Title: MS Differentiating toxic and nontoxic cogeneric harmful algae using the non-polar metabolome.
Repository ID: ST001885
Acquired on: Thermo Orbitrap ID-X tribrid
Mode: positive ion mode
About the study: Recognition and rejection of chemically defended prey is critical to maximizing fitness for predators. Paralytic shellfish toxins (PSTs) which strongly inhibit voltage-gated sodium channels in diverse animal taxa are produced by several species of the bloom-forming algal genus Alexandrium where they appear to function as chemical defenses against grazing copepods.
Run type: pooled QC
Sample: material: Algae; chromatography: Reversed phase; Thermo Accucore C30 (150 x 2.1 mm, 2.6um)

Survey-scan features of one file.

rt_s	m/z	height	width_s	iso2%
44	151.035	3.2e6	3	16
44	170.066	3.0e6	3	17
44	242.000	1.1e6	3	35
44	265.016	7.4e5	3	-
44	284.047	7.2e5	3	-
44	180.102	4.1e6	4	-
44	223.989	1.5e6	3	30
44	252.144	1.1e6	4	-
44	254.987	9.3e5	2	-
44	658.411	8.9e5	6	-
44	650.396	8.2e5	4	-
44	672.409	7.9e5	4	-
44	179.074	6.8e5	7	-
44	584.356	6.1e5	3	-
44	445.288	5.8e5	5	-
44	166.086	5.8e5	5	-
44	716.937	5.7e5	4	-
44	274.018	5.5e5	2	-
44	738.448	5.5e5	5	-
44	193.089	5.5e5	3	-
45	227.139	1.7e6	4	-
45	245.113	1.7e6	4	-
45	174.149	1.6e6	4	-
45	202.180	1.3e6	3	-
45	680.515	9.9e5	2	-
45	614.385	9.5e5	4	-
45	299.160	8.9e5	4	-
45	636.398	8.9e5	4	-
45	702.438	8.7e5	3	-
45	606.370	7.2e5	5	-
45	628.383	7.1e5	4	-
45	533.340	6.8e5	4	-
45	298.012	6.6e5	3	-
45	701.393	5.9e5	3	-
45	760.461	5.4e5	3	-
45	740.464	2.6e6	4	9
45	153.034	2.5e6	3	14
45	213.091	2.3e6	3	-
45	171.044	2.3e6	4	-
45	437.236	2.2e6	3	-
45	481.262	2.0e6	3	-
45	525.288	1.6e6	3	-
45	184.032	1.6e6	2	-
45	569.314	1.3e6	3	-
45	694.422	9.8e5	3	-
45	613.340	9.3e5	3	-
45	592.372	8.9e5	4	-
45	267.014	8.6e5	3	-
45	680.424	8.6e5	4	-
45	308.041	8.6e5	2	-
45	195.061	8.0e5	2	-
45	657.367	7.7e5	3	-
45	285.025	7.4e5	3	-
45	916.568	7.0e5	4	-
45	401.262	6.2e5	3	-
45	555.354	6.1e5	4	-
45	166.065	6.0e5	4	-
45	335.002	5.8e5	3	-
45	203.062	5.7e5	2	-
45	548.346	5.7e5	4	-
45	181.108	5.4e5	4	-
46	393.209	3.8e6	3	-
46	305.157	3.3e6	3	-
46	341.037	3.0e6	3	63
46	784.490	1.8e6	4	11
46	261.131	1.7e6	3	-
46	331.008	1.4e6	2	-
46	333.005	1.2e6	2	-
46	828.516	1.2e6	4	12
46	245.067	1.0e6	2	-
46	872.542	9.6e5	4	17
46	453.210	9.6e5	3	-
46	489.314	7.7e5	4	-
46	716.435	7.3e5	4	-
46	497.236	7.2e5	3	-
46	570.359	7.2e5	4	-
46	511.327	7.0e5	4	-
46	423.275	6.3e5	4	-
46	379.249	5.9e5	5	-
46	658.913	5.8e5	4	-
46	541.262	5.6e5	3	-
46	321.131	5.4e5	3	-
47	371.228	3.8e6	3	-
47	300.202	3.7e6	3	-
47	352.066	1.9e6	4	-
47	260.113	1.7e6	4	-
47	365.157	1.3e6	3	-
47	409.183	1.2e6	3	-
47	415.254	1.0e6	3	-
47	217.105	9.0e5	2	-
47	465.046	8.9e5	3	37
47	467.301	7.1e5	5	-
47	329.134	6.9e5	5	-
47	200.165	6.5e5	3	-
47	724.451	6.5e5	4	-
47	585.288	5.3e5	3	-
47	710.453	4.2e6	3	6
47	169.110	3.9e6	3	-
47	321.137	3.7e6	4	9
47	332.129	2.4e6	3	-
47	453.845	2.4e6	5	-
47	754.480	2.4e6	3	-
47	239.149	2.2e6	3	-
47	379.173	2.1e6	3	-
47	423.199	1.8e6	3	-
47	407.225	1.6e6	2	-
47	363.199	1.5e6	2	-
47	798.506	1.4e6	3	-
47	319.173	1.2e6	2	-
47	467.225	1.0e6	3	-
47	195.123	1.0e6	3	-
47	701.494	9.9e5	3	-
47	511.251	8.1e5	2	-
47	842.532	7.9e5	2	-
47	451.251	7.3e5	2	-
47	372.259	7.2e5	3	-
47	905.680	6.5e5	4	-
48	297.191	3.9e6	3	-
48	385.243	1.8e6	3	-
48	696.538	1.0e6	3	-
48	340.259	7.9e5	3	-
48	242.139	7.4e5	4	-
48	270.191	6.4e5	2	-
48	429.269	6.2e5	2	-
48	240.082	5.4e5	4	-
48	290.160	3.6e6	3	-
48	227.175	2.6e6	3	-
48	216.123	2.2e6	3	-
48	253.165	8.8e5	3	-
49	230.139	2.4e6	3	-
49	213.112	1.4e6	3	-
49	260.149	1.3e6	4	-
49	195.102	8.3e5	6	-
49	336.202	8.1e5	4	-
49	173.448	6.6e5	10	-
49	332.170	3.9e6	4	-
49	272.149	3.1e6	4	-
49	255.123	2.8e6	3	-
49	227.128	2.8e6	4	-
49	269.138	2.0e6	4	-
49	244.154	1.6e6	3	-
49	286.165	1.5e6	3	-
49	299.149	1.5e6	6	-
49	314.196	1.4e6	6	-
49	209.117	1.4e6	4	-
49	191.107	1.4e6	3	-
49	272.186	1.1e6	5	-
49	251.128	1.1e6	4	-
49	288.144	8.5e5	3	-
49	237.112	7.5e5	4	-
49	287.149	6.8e5	5	-
49	362.181	6.6e5	4	-
49	315.144	6.6e5	4	-
49	177.091	6.1e5	4	-
49	460.218	5.7e5	5	-
49	318.155	5.4e5	5	-
50	332.207	4.6e6	4	-
50	316.175	3.2e6	6	-
50	404.228	2.5e6	6	-
50	346.186	2.5e6	5	-
50	288.181	2.3e6	6	-
50	334.186	1.7e6	6	-
50	257.138	1.7e6	4	-
50	239.128	1.7e6	5	-
50	304.175	1.5e6	5	-
50	313.165	1.5e6	6	-
50	271.154	1.4e6	4	-
50	281.138	1.4e6	5	-
50	314.160	1.4e6	5	-
50	374.181	9.8e5	5	-
50	285.133	8.0e5	4	-
50	400.197	7.9e5	4	-
50	418.207	7.6e5	7	-
50	225.112	7.6e5	5	-
50	297.133	7.5e5	6	-
50	329.159	7.4e5	4	-
50	328.175	7.4e5	6	-
50	420.223	7.0e5	6	-
50	179.107	5.5e5	7	-
50	370.186	5.4e5	6	-
50	241.143	4.2e6	4	-
50	258.170	2.7e6	4	-
50	205.122	2.5e6	4	-
50	300.181	2.3e6	7	-
50	223.133	2.1e6	4	-
50	286.201	2.0e6	5	-
50	302.160	2.0e6	4	-
50	315.180	1.9e6	4	-
50	348.202	1.4e6	7	-
50	344.170	1.0e6	5	-
50	325.165	9.9e5	6	-
50	343.175	9.4e5	6	-
50	476.249	9.2e5	6	-
50	355.175	8.4e5	7	-
50	295.154	8.4e5	3	-
50	169.086	7.6e5	7	-
50	311.149	7.1e5	5	-
50	221.117	6.9e5	5	-
50	298.165	6.5e5	4	-
50	474.233	6.5e5	6	-
50	341.159	6.4e5	5	-
50	430.207	6.0e5	6	-
50	404.192	5.9e5	6	-
50	183.102	5.8e5	7	-
50	253.063	5.6e5	8	-
51	390.212	2.3e6	6	-
51	283.154	2.0e6	7	-
51	448.254	1.6e6	12	-
51	358.186	1.5e6	6	-
51	253.143	1.5e6	5	-
51	328.212	1.5e6	7	-
51	434.238	1.3e6	7	-
51	388.197	1.3e6	5	-
51	432.223	1.3e6	6	-
51	265.143	9.0e5	6	-
51	462.233	8.7e5	6	-
51	177.127	7.2e5	4	-
51	239.103	6.6e5	3	-
51	520.275	6.6e5	6	-
51	359.206	6.5e5	4	-
51	522.364	6.5e5	3	-
51	207.076	6.3e5	3	-
51	267.123	6.3e5	6	-
51	518.259	6.2e5	6	-
51	397.222	5.5e5	12	-
51	376.233	4.6e6	4	-
51	255.159	3.7e6	4	-
51	374.217	3.5e6	7	-
51	344.207	3.0e6	6	-
51	330.191	2.6e6	6	-
51	372.202	2.1e6	5	-
51	446.238	2.0e6	6	-
51	416.228	2.0e6	8	-
51	386.217	1.9e6	6	-
51	297.170	1.8e6	8	-
51	402.212	1.8e6	6	-
51	301.165	1.7e6	5	14
51	400.233	1.6e6	9	-
51	237.149	1.6e6	6	-
51	341.196	1.5e6	8	-
51	392.228	1.3e6	8	-
51	370.222	1.1e6	9	-
51	428.228	1.0e6	8	-
51	502.265	9.6e5	7	-
51	488.249	9.0e5	7	-
51	442.244	8.8e5	8	-
51	458.238	8.8e5	7	-
51	378.212	8.1e5	7	-
51	398.254	7.2e5	12	-
51	256.154	7.1e5	5	-
51	450.270	7.1e5	7	-
51	546.291	6.8e5	8	-
51	175.112	6.7e5	4	-
51	384.202	6.5e5	6	-
51	405.231	6.2e5	5	-
51	251.185	6.1e5	3	-
51	293.138	5.6e5	4	-
51	337.165	5.5e5	7	-
51	249.149	5.5e5	9	-
51	246.170	5.4e5	4	-
52	358.222	2.7e6	9	-
52	430.243	2.3e6	9	-
52	299.185	2.1e6	5	-
52	372.238	2.0e6	10	-
52	316.212	1.9e6	7	-
52	414.249	1.8e6	11	-
52	460.254	1.7e6	7	-
52	300.217	1.7e6	4	-
52	320.207	1.7e6	4	-
52	444.259	1.6e6	10	-
52	327.180	1.6e6	6	-
52	560.343	1.6e6	5	-
52	311.185	1.5e6	7	-
52	376.197	1.5e6	7	-
52	384.238	1.3e6	7	-
52	219.138	1.2e6	4	-
52	356.207	1.1e6	7	-
52	342.191	1.1e6	6	-
52	444.223	1.1e6	6	-
52	414.212	1.1e6	7	-
52	406.243	1.0e6	8	-
52	357.191	1.0e6	5	-
52	420.259	1.0e6	13	-
52	193.122	9.7e5	5	-
52	486.270	9.6e5	9	-
52	339.180	9.5e5	8	-
52	387.166	9.3e5	4	-
52	516.280	9.1e5	8	-
52	434.275	9.0e5	12	-
52	348.238	8.9e5	6	-
52	309.170	8.5e5	9	-
52	195.138	8.5e5	5	-
52	353.196	7.5e5	9	-
52	309.227	7.4e5	3	-
52	279.159	7.2e5	8	-
52	492.280	6.9e5	13	-
52	534.291	6.5e5	7	-
52	398.217	6.5e5	7	-
52	235.133	6.4e5	6	-
52	211.133	6.3e5	6	-
52	532.275	6.3e5	8	-
52	290.196	6.2e5	4	-
52	500.249	6.0e5	4	-
52	385.222	5.9e5	7	-
52	378.249	5.8e5	4	-
52	317.179	5.7e5	6	-
52	229.143	5.7e5	4	-
52	436.254	5.5e5	10	-
53	342.227	1.2e6	8	-
53	504.280	1.2e6	9	-
53	490.265	1.1e6	9	-
53	334.222	8.9e5	6	-
53	462.306	8.3e5	12	-
53	369.191	7.8e5	5	-
53	470.275	7.1e5	11	-
53	489.269	6.6e5	4	-
53	478.265	5.8e5	9	-
53	412.233	5.8e5	9	-
53	418.243	2.9e6	7	-
53	364.233	1.5e6	5	-
53	213.149	1.2e6	3	-
53	281.175	9.3e5	9	-
53	514.265	5.6e5	8	-
54	388.233	3.7e6	7	-
54	269.175	3.6e6	4	-
54	360.202	3.2e6	8	-
54	402.249	2.9e6	12	-
54	416.264	2.7e6	13	-
54	446.275	2.6e6	8	-
54	490.301	1.8e6	13	-
54	474.270	1.8e6	11	-
54	488.285	1.5e6	12	-
54	462.270	1.3e6	15	-
54	251.164	1.3e6	6	-
54	356.243	1.3e6	8	-
54	267.159	1.2e6	7	-
54	392.264	1.2e6	6	-
54	518.296	1.2e6	12	-
54	472.254	1.0e6	8	-
54	233.154	9.9e5	4	-
54	313.201	9.0e5	8	-
54	456.259	8.7e5	12	-
54	351.180	8.1e5	7	-
54	371.206	7.7e5	6	-
54	383.206	7.4e5	8	-
54	293.175	7.0e5	6	-
54	362.254	6.3e5	10	-
54	207.138	5.9e5	8	-
54	412.269	5.4e5	13	-
54	440.264	5.3e5	9	-
54	360.238	3.5e6	9	-
54	330.227	3.1e6	5	-
54	171.149	2.6e6	3	-
54	388.269	2.0e6	13	-
54	344.243	1.9e6	8	-
54	386.254	1.9e6	12	-
54	314.233	1.8e6	4	-
54	370.259	1.4e6	7	-
54	418.280	1.3e6	14	-
54	502.301	1.2e6	14	-
54	442.280	1.1e6	14	-
54	384.274	1.0e6	12	-
54	500.285	8.9e5	10	-
54	343.211	8.0e5	8	-
54	530.296	8.0e5	12	-
54	560.306	7.8e5	11	-
54	295.190	7.7e5	11	-
54	323.185	7.7e5	10	-
54	345.272	7.2e5	3	-
54	243.159	7.0e5	6	-
54	357.227	5.8e5	6	-
54	484.290	5.7e5	14	-
54	548.343	5.6e5	14	-
54	332.243	5.3e5	9	-
55	285.170	1.4e6	8	-
55	472.290	1.4e6	13	-
55	431.283	6.1e5	10	-
55	432.259	3.4e6	9	-
55	372.274	1.7e6	12	-
55	506.296	8.8e5	13	-
55	355.211	8.4e5	11	-
55	478.301	6.5e5	12	-
56	404.264	2.6e6	9	-
56	460.290	2.1e6	10	-
56	432.295	1.4e6	12	-
56	227.164	9.2e5	4	-
56	209.154	9.2e5	6	-
56	271.190	2.0e6	3	-
56	316.248	1.5e6	4	-
56	532.312	1.0e6	13	-
56	253.180	9.8e5	5	-
56	451.164	6.4e5	5	-
56	257.175	6.2e5	5	-
56	288.217	6.2e5	5	-
56	590.353	5.8e5	17	-
57	400.269	1.7e6	12	-
57	458.275	1.6e6	13	-
57	818.583	1.3e6	4	-
57	774.557	1.3e6	4	-
57	428.264	1.2e6	12	-
